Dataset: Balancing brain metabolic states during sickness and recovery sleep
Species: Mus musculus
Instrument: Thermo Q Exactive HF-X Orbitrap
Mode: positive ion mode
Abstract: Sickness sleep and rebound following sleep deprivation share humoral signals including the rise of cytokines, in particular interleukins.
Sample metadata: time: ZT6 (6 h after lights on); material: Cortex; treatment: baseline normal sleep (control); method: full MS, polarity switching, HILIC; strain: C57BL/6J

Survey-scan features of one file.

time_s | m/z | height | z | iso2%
108 | 158.118 | 1.3e6 | - | -
108 | 306.154 | 1.0e6 | - | -
108 | 264.144 | 8.9e5 | - | -
108 | 199.096 | 8.3e5 | - | -
108 | 165.113 | 8.3e5 | - | -
108 | 186.112 | 7.7e5 | - | -
108 | 111.117 | 6.8e5 | - | -
108 | 174.112 | 6.8e5 | - | -
108 | 313.176 | 6.5e5 | - | -
108 | 193.133 | 5.7e5 | - | -
108 | 174.167 | 4.9e5 | - | -
109 | 195.123 | 6.0e6 | - | -
109 | 344.279 | 5.0e6 | - | -
109 | 323.170 | 3.8e6 | - | -
109 | 200.145 | 2.3e6 | - | -
109 | 234.133 | 2.1e6 | - | -
109 | 140.082 | 2.1e6 | - | -
109 | 176.038 | 2.0e6 | - | -
109 | 170.117 | 1.9e6 | - | -
109 | 84.056 | 1.9e6 | - | -
109 | 176.128 | 1.8e6 | - | -
109 | 202.107 | 1.7e6 | - | -
109 | 172.097 | 1.7e6 | - | -
109 | 188.128 | 1.2e6 | - | -
109 | 187.096 | 1.2e6 | - | -
109 | 246.170 | 1.2e6 | - | -
109 | 151.096 | 1.1e6 | - | -
109 | 98.096 | 1.1e6 | - | -
109 | 238.120 | 9.3e5 | - | -
109 | 144.065 | 8.4e5 | - | -
109 | 144.102 | 8.2e5 | - | -
109 | 185.081 | 7.1e5 | - | -
109 | 142.123 | 6.2e5 | - | -
109 | 262.128 | 5.3e5 | - | -
110 | 98.071 | 5.3e6 | - | -
110 | 101.071 | 2.3e6 | - | -
110 | 73.076 | 1.2e6 | - | -
110 | 232.154 | 1.1e6 | - | -
110 | 102.066 | 1.0e6 | - | -
110 | 139.050 | 9.8e5 | - | -
